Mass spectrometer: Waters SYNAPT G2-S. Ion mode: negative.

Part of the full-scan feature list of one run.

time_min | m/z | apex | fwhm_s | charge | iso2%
15.61 | 811.426 | 3.9e2 | 20 | - | -
15.61 | 425.102 | 3.7e2 | 277 | - | -
15.61 | 295.077 | 3.6e2 | 32 | - | -
15.61 | 323.047 | 3.0e2 | 50 | - | -
15.61 | 339.130 | 2.8e2 | 38 | - | -
15.61 | 269.078 | 2.5e2 | 12 | - | -
15.66 | 912.273 | 3.5e2 | 96 | - | -
15.66 | 806.430 | 3.4e2 | 29 | - | -
15.66 | 299.078 | 2.6e2 | 29 | - | -
15.66 | 355.121 | 2.2e2 | 29 | - | -
15.71 | 838.441 | 3.3e2 | 29 | - | -
15.71 | 309.094 | 3.0e2 | 261 | - | -
15.71 | 834.356 | 2.7e2 | 55 | - | -
15.71 | 298.048 | 2.7e2 | 99 | - | -
15.71 | 352.159 | 2.6e2 | 29 | - | -
15.71 | 293.105 | 2.4e2 | 29 | - | -
15.76 | 792.202 | 3.2e2 | 18 | - | -
15.76 | 341.018 | 2.6e2 | 37 | - | -
15.76 | 443.140 | 2.6e2 | 26 | - | -
15.76 | 866.391 | 2.6e2 | 12 | - | -
15.76 | 527.122 | 2.4e2 | 38 | - | -
15.81 | 728.376 | 3.7e2 | 78 | - | -
15.81 | 533.191 | 3.6e2 | 270 | - | -
15.81 | 286.964 | 3.5e2 | 87 | - | -
15.81 | 850.411 | 3.4e2 | 43 | - | -
15.81 | 760.345 | 3.3e2 | 87 | - | -
15.81 | 499.182 | 2.9e2 | 47 | - | -
15.81 | 611.320 | 2.9e2 | 14 | - | -
15.81 | 283.051 | 2.9e2 | 113 | - | -
15.81 | 367.080 | 2.6e2 | 32 | - | -
15.81 | 68.971 | 2.4e2 | 20 | - | -
15.86 | 284.164 | 3.5e2 | 93 | - | -
15.86 | 820.439 | 3.5e2 | 23 | - | -
15.86 | 849.415 | 3.2e2 | 20 | - | -
15.86 | 237.986 | 2.8e2 | 38 | - | -
15.86 | 339.052 | 1.9e2 | 20 | - | -
15.91 | 795.304 | 4.2e2 | 160 | - | -
15.91 | 864.452 | 3.6e2 | 20 | - | -
15.91 | 170.986 | 3.3e2 | 76 | - | -
15.91 | 289.957 | 3.2e2 | 32 | - | -
15.91 | 380.133 | 2.9e2 | 96 | - | -
15.99 | 295.071 | 4.0e2 | 87 | - | -
15.99 | 942.304 | 3.0e2 | 26 | - | -
15.99 | 834.453 | 2.9e2 | 14 | - | -
16.04 | 290.973 | 3.4e2 | 119 | - | -
16.04 | 274.990 | 2.9e2 | 110 | - | -
16.04 | 249.887 | 2.3e2 | 32 | - | -
16.09 | 836.467 | 2.9e2 | 12 | - | -
16.09 | 344.837 | 2.8e2 | 18 | - | -
16.09 | 237.006 | 2.6e2 | 35 | - | -
16.09 | 286.040 | 2.6e2 | 64 | - | -
16.09 | 269.078 | 2.4e2 | 15 | - | -
16.09 | 956.309 | 2.3e2 | 58 | - | -
16.14 | 238.976 | 3.4e2 | 72 | - | -
16.14 | 227.009 | 2.5e2 | 29 | - | -
16.19 | 287.081 | 4.0e2 | 95 | - | -
16.19 | 395.172 | 3.0e2 | 212 | - | -
16.19 | 214.959 | 2.6e2 | 82 | - | -
16.24 | 293.034 | 3.7e2 | 353 | - | -
16.24 | 892.476 | 3.6e2 | 32 | - | -
16.24 | 238.979 | 3.2e2 | 197 | - | -
16.24 | 429.128 | 2.8e2 | 64 | - | -
16.24 | 126.859 | 2.7e2 | 29 | - | -
16.24 | 247.079 | 2.2e2 | 29 | - | -
16.29 | 297.062 | 3.5e2 | 235 | - | -
16.29 | 251.074 | 2.9e2 | 90 | - | -
16.29 | 229.061 | 2.6e2 | 40 | - | -
16.29 | 255.066 | 2.6e2 | 18 | - | -
16.29 | 211.056 | 2.5e2 | 52 | - | -
16.29 | 394.033 | 2.5e2 | 29 | - | -
16.29 | 736.210 | 2.3e2 | 20 | - | -
16.35 | 520.721 | 3.7e2 | 136 | - | -
16.35 | 831.355 | 3.4e2 | 125 | - | -
16.35 | 285.030 | 3.2e2 | 37 | - | -
16.35 | 256.948 | 3.1e2 | 52 | - | -
16.35 | 276.862 | 3.1e2 | 32 | - | -
16.35 | 921.495 | 2.7e2 | 20 | - | -
16.35 | 667.273 | 2.4e2 | 26 | - | -
16.40 | 833.354 | 3.7e2 | 145 | - | -
16.40 | 356.784 | 3.0e2 | 184 | - | -
16.40 | 317.095 | 2.9e2 | 32 | - | -
16.40 | 117.884 | 2.7e2 | 46 | - | -
16.40 | 387.146 | 2.7e2 | 43 | - | -
16.40 | 866.278 | 2.4e2 | 38 | - | -
16.40 | 314.837 | 2.4e2 | 23 | - | -
16.47 | 836.313 | 4.2e2 | 81 | 1 | -
16.47 | 1055.488 | 3.9e2 | 23 | 1 | -
16.47 | 315.080 | 3.8e2 | 136 | - | -
16.47 | 471.161 | 2.8e2 | 26 | - | -
16.47 | 989.430 | 2.6e2 | 64 | - | -
16.47 | 792.203 | 2.4e2 | 23 | - | -
16.47 | 321.126 | 2.4e2 | 37 | - | -
16.47 | 235.840 | 2.4e2 | 37 | - | -
16.47 | 327.099 | 2.3e2 | 90 | - | -
16.47 | 117.876 | 2.3e2 | 38 | - | -
16.52 | 327.137 | 3.8e2 | 206 | - | -
16.52 | 979.318 | 3.6e2 | 95 | - | -
16.52 | 146.931 | 3.4e2 | 168 | - | -
16.52 | 224.721 | 3.3e2 | 67 | - | -
16.52 | 460.990 | 3.3e2 | 215 | - | -
16.52 | 319.111 | 3.2e2 | 136 | - | -
16.52 | 269.041 | 3.1e2 | 90 | - | -
16.52 | 585.152 | 3.0e2 | 49 | - | -
16.52 | 269.077 | 2.9e2 | 125 | - | -
16.52 | 194.954 | 2.8e2 | 35 | - | -
16.52 | 215.087 | 2.8e2 | 218 | - | -
16.52 | 341.146 | 2.7e2 | 159 | - | -
16.52 | 323.035 | 2.5e2 | 26 | - | -
16.52 | 215.050 | 2.3e2 | 20 | - | -
16.52 | 724.381 | 2.2e2 | 26 | - | -
16.52 | 329.113 | 2.1e2 | 32 | - | -
16.58 | 340.816 | 4.0e2 | 189 | - | -
16.58 | 193.018 | 3.7e2 | 376 | - | -
16.58 | 659.162 | 3.6e2 | 128 | - | -
16.58 | 405.120 | 3.3e2 | 235 | - | -
16.58 | 267.026 | 3.2e2 | 81 | - | -
16.58 | 394.800 | 2.9e2 | 55 | - | -
16.58 | 411.235 | 2.8e2 | 52 | - | -
16.58 | 475.000 | 2.8e2 | 70 | - | -
16.58 | 257.082 | 2.7e2 | 70 | - | -
16.58 | 284.164 | 2.7e2 | 23 | - | -
16.58 | 910.465 | 2.7e2 | 29 | - | -
16.58 | 489.123 | 2.6e2 | 17 | - | -
16.58 | 612.171 | 2.6e2 | 58 | - | -
16.58 | 329.813 | 1.9e2 | 26 | - | -
16.63 | 236.992 | 3.6e2 | 277 | - | -
16.63 | 199.025 | 3.4e2 | 152 | - | -
16.63 | 145.877 | 3.4e2 | 142 | - | -
16.63 | 281.037 | 3.4e2 | 145 | - | -
16.63 | 937.288 | 3.3e2 | 70 | - | -
16.63 | 180.934 | 3.2e2 | 81 | - | -
16.63 | 282.149 | 2.8e2 | 49 | - | -
16.63 | 206.918 | 2.7e2 | 181 | - | -
16.63 | 209.027 | 2.7e2 | 58 | - | -
16.63 | 208.910 | 2.7e2 | 332 | - | -
16.63 | 286.039 | 2.6e2 | 67 | - | -
16.63 | 299.092 | 2.3e2 | 26 | - | -
16.68 | 267.099 | 3.8e2 | 361 | - | -
16.68 | 974.520 | 3.4e2 | 26 | - | -
16.68 | 832.358 | 3.2e2 | 46 | - | -
16.68 | 980.323 | 3.1e2 | 58 | - | -
16.68 | 939.493 | 3.0e2 | 18 | - | -
16.68 | 286.963 | 2.8e2 | 35 | - | -
16.68 | 598.287 | 2.7e2 | 104 | - | -
16.68 | 210.001 | 2.6e2 | 23 | - | -
16.68 | 278.040 | 2.4e2 | 20 | - | -
16.68 | 545.114 | 2.3e2 | 47 | - | -
16.68 | 265.012 | 2.2e2 | 26 | - | -
16.73 | 740.222 | 4.2e2 | 84 | - | -
16.73 | 989.432 | 4.0e2 | 93 | - | -
16.73 | 220.885 | 3.6e2 | 113 | - | -
16.73 | 194.958 | 3.5e2 | 32 | - | -
16.73 | 293.105 | 3.0e2 | 192 | - | -
16.73 | 383.005 | 2.8e2 | 29 | - | -
16.73 | 289.957 | 2.5e2 | 26 | - | -
16.73 | 960.509 | 2.2e2 | 26 | - | -
16.78 | 295.048 | 3.4e2 | 265 | - | -
16.78 | 333.085 | 3.4e2 | 206 | - | -
16.78 | 922.377 | 3.4e2 | 128 | - | -
16.78 | 485.171 | 2.9e2 | 76 | - | -
16.78 | 683.175 | 2.5e2 | 29 | - | -
16.78 | 184.822 | 2.1e2 | 29 | - | -
16.83 | 223.038 | 3.4e2 | 49 | - | -
16.83 | 497.152 | 3.4e2 | 96 | - | -
16.83 | 186.973 | 3.1e2 | 159 | - | -
16.83 | 336.105 | 3.0e2 | 76 | - | -
16.83 | 103.938 | 2.9e2 | 18 | - | -
16.83 | 413.085 | 2.9e2 | 130 | - | -
16.83 | 569.130 | 2.9e2 | 53 | - | -
16.83 | 444.985 | 2.8e2 | 55 | - | -
16.83 | 173.939 | 2.5e2 | 96 | - | -
16.83 | 240.046 | 2.4e2 | 23 | - | -
16.83 | 230.815 | 2.1e2 | 49 | - | -
16.88 | 193.089 | 4.2e2 | 244 | - | -
16.88 | 544.113 | 4.1e2 | 258 | - | -
16.88 | 337.115 | 4.0e2 | 224 | - | -
16.88 | 313.087 | 3.5e2 | 108 | - | -
16.88 | 377.023 | 3.4e2 | 134 | - | -
16.88 | 239.005 | 3.2e2 | 23 | - | -
16.88 | 228.077 | 3.0e2 | 35 | - | -
16.88 | 237.823 | 2.7e2 | 53 | - | -
16.88 | 180.012 | 2.6e2 | 67 | - | -
16.88 | 339.130 | 2.6e2 | 151 | - | -
16.88 | 223.016 | 2.6e2 | 58 | - | -
16.88 | 216.858 | 2.5e2 | 93 | - | -
16.88 | 322.095 | 2.5e2 | 20 | - | -
16.88 | 247.081 | 2.5e2 | 17 | - | -
16.88 | 251.073 | 2.1e2 | 29 | - | -
16.88 | 712.385 | 2.0e2 | 20 | - | -
16.96 | 222.077 | 3.6e2 | 159 | - | -
16.96 | 616.128 | 3.0e2 | 67 | - | -
16.96 | 244.994 | 3.0e2 | 32 | - | -
16.96 | 240.959 | 2.8e2 | 52 | - | -
17.01 | 285.139 | 4.1e2 | 261 | - | -
17.01 | 186.046 | 4.0e2 | 187 | - | -
17.01 | 157.843 | 3.5e2 | 41 | - | -
17.01 | 248.075 | 3.3e2 | 49 | - | -
17.01 | 227.010 | 3.0e2 | 35 | - | -
17.01 | 151.980 | 2.9e2 | 90 | - | -
17.01 | 362.064 | 2.6e2 | 34 | - | -
17.06 | 506.962 | 4.1e2 | 136 | - | -
17.06 | 227.082 | 3.7e2 | 241 | - | -
17.06 | 740.228 | 3.6e2 | 20 | - | -
17.06 | 397.187 | 3.1e2 | 241 | - | -
17.06 | 192.819 | 2.2e2 | 29 | - | -
17.06 | 253.016 | 2.1e2 | 18 | - | -
17.11 | 161.960 | 3.9e2 | 279 | - | -
17.11 | 386.972 | 3.8e2 | 258 | - | -
17.11 | 473.135 | 3.5e2 | 254 | - | -
17.11 | 527.121 | 2.8e2 | 41 | - | -
17.11 | 499.181 | 2.5e2 | 145 | - | -
17.11 | 353.033 | 2.1e2 | 18 | - | -
17.16 | 287.119 | 4.0e2 | 61 | - | -
17.16 | 569.129 | 3.0e2 | 35 | - | -
17.16 | 341.019 | 2.9e2 | 35 | - | -
17.16 | 364.745 | 2.9e2 | 50 | - | -
17.16 | 237.004 | 2.6e2 | 41 | - | -
17.16 | 287.046 | 2.6e2 | 32 | - | -
17.16 | 255.031 | 2.1e2 | 23 | - | -
17.16 | 365.020 | 2.0e2 | 32 | - | -
17.21 | 290.035 | 3.4e2 | 81 | - | -
17.21 | 323.104 | 3.1e2 | 20 | - | -
17.21 | 282.148 | 2.6e2 | 44 | - | -
17.21 | 329.814 | 2.1e2 | 44 | - | -
17.26 | 1036.563 | 3.0e2 | 29 | - | -
17.26 | 244.896 | 2.9e2 | 32 | - | -
17.31 | 164.960 | 3.2e2 | 235 | - | -
17.31 | 613.172 | 3.2e2 | 209 | - | -
17.31 | 319.075 | 2.9e2 | 29 | - | -
17.31 | 249.886 | 2.8e2 | 46 | - | -
17.36 | 353.085 | 3.5e2 | 32 | - | -
17.36 | 709.304 | 3.2e2 | 139 | - | -
17.36 | 397.015 | 2.6e2 | 90 | - | -
17.36 | 331.071 | 2.2e2 | 29 | - | -
17.36 | 394.032 | 1.9e2 | 23 | - | -
17.44 | 1032.578 | 3.9e2 | 26 | - | -
17.44 | 310.036 | 3.7e2 | 187 | - | -
17.44 | 612.090 | 3.2e2 | 156 | - | -
17.44 | 327.144 | 3.2e2 | 34 | - | -
17.44 | 243.091 | 3.0e2 | 128 | - | -
17.44 | 117.885 | 2.9e2 | 145 | - | -
17.44 | 248.076 | 2.7e2 | 52 | - | -
17.44 | 730.171 | 2.5e2 | 29 | - | -
17.44 | 207.028 | 2.5e2 | 125 | - | -
17.44 | 459.160 | 2.5e2 | 32 | - | -
17.44 | 610.338 | 2.4e2 | 137 | - | -
17.44 | 383.002 | 2.4e2 | 20 | - | -
17.44 | 942.300 | 2.4e2 | 93 | - | -
17.44 | 355.120 | 2.3e2 | 17 | - | -
17.44 | 516.145 | 2.2e2 | 17 | - | -
17.49 | 277.080 | 3.9e2 | 267 | - | -
17.49 | 113.885 | 3.2e2 | 177 | - | -
17.49 | 792.203 | 2.7e2 | 55 | - | -
17.49 | 255.067 | 2.6e2 | 58 | - | -
17.49 | 301.055 | 2.6e2 | 95 | - | -
17.54 | 209.006 | 3.5e2 | 222 | - | -
17.54 | 425.209 | 3.5e2 | 289 | - | -
17.54 | 243.108 | 3.3e2 | 215 | - | -
17.54 | 274.861 | 3.0e2 | 29 | - | -
17.54 | 517.006 | 3.0e2 | 192 | - | -
17.54 | 286.963 | 2.8e2 | 35 | - | -
17.54 | 443.140 | 2.7e2 | 181 | - | -
17.59 | 1104.477 | 3.0e2 | 69 | - | -
17.59 | 367.081 | 2.8e2 | 47 | - | -
17.59 | 1063.260 | 2.8e2 | 82 | 1 | -
17.59 | 283.051 | 2.6e2 | 52 | - | -
17.59 | 240.959 | 2.6e2 | 64 | - | -
17.59 | 265.084 | 2.6e2 | 38 | - | -
17.59 | 397.224 | 2.3e2 | 24 | - | -
17.59 | 298.136 | 2.2e2 | 18 | - | -
17.64 | 1060.601 | 3.9e2 | 23 | - | -
17.64 | 441.042 | 3.2e2 | 151 | - | -
17.64 | 544.118 | 2.6e2 | 40 | - | -
17.64 | 322.991 | 2.4e2 | 32 | - | -
17.64 | 527.122 | 2.2e2 | 81 | - | -
17.64 | 296.842 | 2.0e2 | 29 | - | -
17.69 | 441.140 | 4.1e2 | 364 | - | -
17.69 | 352.157 | 2.6e2 | 116 | - | -
17.69 | 171.040 | 2.5e2 | 93 | - | -
17.74 | 367.224 | 4.2e2 | 96 | - | -
17.74 | 198.895 | 3.4e2 | 209 | - | -
17.74 | 234.066 | 2.8e2 | 52 | - | -
17.74 | 117.877 | 2.6e2 | 66 | - | -
17.74 | 411.234 | 2.5e2 | 58 | - | -
17.74 | 257.082 | 2.4e2 | 26 | - | -
17.74 | 151.980 | 2.4e2 | 38 | - | -
17.74 | 168.989 | 2.3e2 | 23 | - | -
17.74 | 351.007 | 2.2e2 | 43 | - | -
17.79 | 502.965 | 3.2e2 | 203 | - | -
17.79 | 224.048 | 2.7e2 | 93 | - | -
17.79 | 509.961 | 2.2e2 | 23 | - | -
17.84 | 249.095 | 4.2e2 | 215 | - | -
17.84 | 343.087 | 4.0e2 | 370 | - | -
17.84 | 248.941 | 3.9e2 | 142 | - | -
17.84 | 353.087 | 3.0e2 | 14 | - | -
17.84 | 146.931 | 3.0e2 | 148 | - | -
17.84 | 497.152 | 2.3e2 | 55 | - | -
17.84 | 130.945 | 2.1e2 | 26 | - | -
17.92 | 504.963 | 3.8e2 | 156 | - | -
17.92 | 529.233 | 2.6e2 | 102 | - | -
17.92 | 344.834 | 2.5e2 | 40 | - | -
17.97 | 239.042 | 4.1e2 | 376 | - | -
17.97 | 249.873 | 4.0e2 | 229 | - | -
17.97 | 167.046 | 3.8e2 | 55 | - | -
17.97 | 265.012 | 3.3e2 | 23 | - | -
17.97 | 223.053 | 3.1e2 | 203 | - | -
17.97 | 505.169 | 2.7e2 | 29 | - | -
17.97 | 209.078 | 2.5e2 | 55 | - | -
17.97 | 212.978 | 2.0e2 | 20 | - | -
17.97 | 362.066 | 1.7e2 | 12 | - | -
18.02 | 507.962 | 4.1e2 | 203 | - | -
18.02 | 349.076 | 4.0e2 | 382 | - | -
18.02 | 510.961 | 3.4e2 | 212 | - | -
18.02 | 1088.620 | 3.3e2 | 20 | - | -
18.07 | 1104.644 | 3.7e2 | 18 | - | -
18.07 | 222.759 | 3.4e2 | 171 | - | -
18.07 | 667.271 | 3.3e2 | 142 | - | -
18.07 | 282.149 | 2.6e2 | 29 | - | -
18.07 | 178.971 | 2.4e2 | 55 | - | -
18.07 | 267.026 | 2.3e2 | 52 | - | -
18.07 | 327.813 | 2.2e2 | 18 | - | -
18.07 | 180.012 | 2.1e2 | 29 | - | -
18.12 | 251.074 | 3.2e2 | 92 | - | -
18.12 | 214.959 | 3.2e2 | 116 | - | -
18.12 | 237.063 | 2.4e2 | 32 | - | -
18.12 | 879.345 | 2.3e2 | 44 | - | -
18.12 | 283.124 | 2.2e2 | 32 | - | -
18.17 | 395.245 | 3.1e2 | 44 | - | -
18.17 | 229.061 | 2.9e2 | 52 | - | -
18.17 | 285.029 | 2.9e2 | 64 | - | -
18.17 | 477.152 | 2.5e2 | 148 | - | -
18.17 | 339.051 | 2.2e2 | 55 | - | -
18.17 | 516.143 | 1.8e2 | 29 | - | -
18.22 | 382.038 | 3.8e2 | 156 | - | -
18.22 | 230.816 | 3.2e2 | 127 | - | -
18.22 | 383.004 | 3.0e2 | 69 | - | -
18.22 | 287.118 | 2.9e2 | 76 | - | -
18.22 | 263.035 | 2.9e2 | 142 | - | -
18.22 | 571.139 | 2.6e2 | 58 | - | -
18.22 | 313.060 | 2.5e2 | 41 | - | -
18.22 | 194.956 | 2.4e2 | 32 | - | -
18.22 | 211.057 | 2.1e2 | 44 | - | -
18.22 | 169.025 | 1.9e2 | 23 | - | -
18.27 | 506.962 | 4.1e2 | 58 | - | -
18.27 | 227.011 | 2.7e2 | 21 | - | -
18.27 | 730.175 | 2.3e2 | 20 | - | -
18.27 | 738.392 | 2.2e2 | 23 | - | -
18.33 | 1103.485 | 4.1e2 | 29 | - | -
18.33 | 367.151 | 3.4e2 | 250 | - | -
18.33 | 257.082 | 3.3e2 | 61 | - | -
18.33 | 365.017 | 2.7e2 | 23 | - | -
18.33 | 235.840 | 2.6e2 | 84 | - | -
18.33 | 394.800 | 2.4e2 | 26 | - | -
18.33 | 157.873 | 2.2e2 | 32 | - | -
18.33 | 243.071 | 2.0e2 | 40 | - | -
18.40 | 598.289 | 2.8e2 | 96 | - | -
18.40 | 255.031 | 2.7e2 | 58 | - | -
18.40 | 696.296 | 2.5e2 | 17 | - | -
18.40 | 792.203 | 2.3e2 | 73 | - | -
18.40 | 336.105 | 2.2e2 | 52 | - | -
18.40 | 199.024 | 1.9e2 | 29 | - | -
18.45 | 365.065 | 2.7e2 | 72 | - | -
18.45 | 226.881 | 2.6e2 | 76 | - | -
18.45 | 247.080 | 2.4e2 | 35 | - | -
18.45 | 143.899 | 2.3e2 | 44 | - | -
18.45 | 250.925 | 2.2e2 | 23 | - | -
18.50 | 321.126 | 3.1e2 | 52 | - | -
18.50 | 474.985 | 2.8e2 | 154 | - | -
18.50 | 281.001 | 2.5e2 | 58 | - | -
18.50 | 474.113 | 2.5e2 | 49 | - | -
18.50 | 646.619 | 2.4e2 | 58 | - | -
18.50 | 442.141 | 2.3e2 | 29 | - | -
18.50 | 220.885 | 2.3e2 | 26 | - | -
18.50 | 272.133 | 2.2e2 | 55 | - | -
18.56 | 380.132 | 4.2e2 | 145 | - | -
18.56 | 296.912 | 4.1e2 | 364 | - | -
18.56 | 640.217 | 3.0e2 | 125 | - | -
18.56 | 377.023 | 3.0e2 | 69 | - | -
18.56 | 323.105 | 2.9e2 | 23 | - | -
18.56 | 363.088 | 2.7e2 | 104 | - | -
18.56 | 274.861 | 2.7e2 | 98 | - | -
18.56 | 473.984 | 1.9e2 | 38 | - | -
18.61 | 414.917 | 3.9e2 | 145 | - | -
18.61 | 269.040 | 3.6e2 | 156 | - | -
18.61 | 133.998 | 3.3e2 | 264 | - | -
18.61 | 431.035 | 3.2e2 | 15 | - | -
18.61 | 244.896 | 2.8e2 | 87 | - | -
18.61 | 289.956 | 2.7e2 | 145 | - | -
18.61 | 170.772 | 2.4e2 | 29 | - | -
18.61 | 299.809 | 2.3e2 | 12 | - | -
18.61 | 249.886 | 2.3e2 | 29 | - | -
18.61 | 260.942 | 2.3e2 | 20 | - | -
18.61 | 167.968 | 2.3e2 | 61 | - | -
18.61 | 256.913 | 2.2e2 | 29 | - | -
18.61 | 509.960 | 2.2e2 | 38 | - | -
18.66 | 485.172 | 2.9e2 | 67 | - | -
18.66 | 317.096 | 2.7e2 | 21 | - | -
18.66 | 355.119 | 2.6e2 | 29 | - | -
18.66 | 221.050 | 2.3e2 | 35 | - | -
18.66 | 327.143 | 2.3e2 | 40 | - | -
